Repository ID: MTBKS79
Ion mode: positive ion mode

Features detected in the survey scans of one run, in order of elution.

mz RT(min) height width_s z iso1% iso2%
469.347 31.95 1.3e4 17 - - -
1141.656 32.02 1.5e4 40 - - -
836.536 32.02 1.4e4 38 - - -
188.021 32.02 9.3e3 54 - - -
378.039 32.08 5.0e4 82 - - -
188.019 32.08 2.1e4 77 - - -
1146.752 32.08 1.3e4 17 - - -
309.997 32.20 1.5e4 17 - - -
812.419 32.20 1.3e4 21 - - -
1118.764 32.20 1.0e4 167 - - -
1123.720 32.20 9.1e3 14 - - -
304.645 32.20 8.9e3 62 - - -
541.615 32.24 1.1e4 36 - - -
1124.599 32.27 1.1e4 23 - - -
223.478 32.33 1.1e4 51 - - -
380.028 32.37 3.1e4 173 - - -
382.029 32.37 2.8e4 23 - - -
224.185 32.37 1.7e4 44 - - -
308.000 32.40 1.6e4 29 - - -
117.590 32.43 9.6e3 27 - - -
315.093 32.46 1.4e4 58 - - -
725.495 32.46 9.0e3 9 - - -
612.289 32.49 1.2e4 126 - - -
545.942 32.52 1.1e4 41 3 112 -
117.589 32.55 1.2e4 84 - - -
610.296 32.58 1.6e4 17 - - -
1126.690 32.58 1.1e4 15 - - -
851.547 32.58 1.1e4 15 - - -
308.000 32.65 1.4e4 8 - - -
117.590 32.65 1.1e4 24 - - -
711.484 32.65 9.1e3 15 - - -
541.281 32.68 3.0e4 51 - - -
188.016 32.68 2.1e4 40 - - -
304.646 32.68 1.1e4 73 - - -
540.938 32.68 9.3e3 22 - - -
381.035 32.71 3.2e4 28 - - -
611.277 32.71 1.2e4 17 - - -
695.464 32.74 1.2e4 58 - - -
579.269 32.77 1.0e4 11 - - -
142.097 32.77 9.5e3 52 - - -
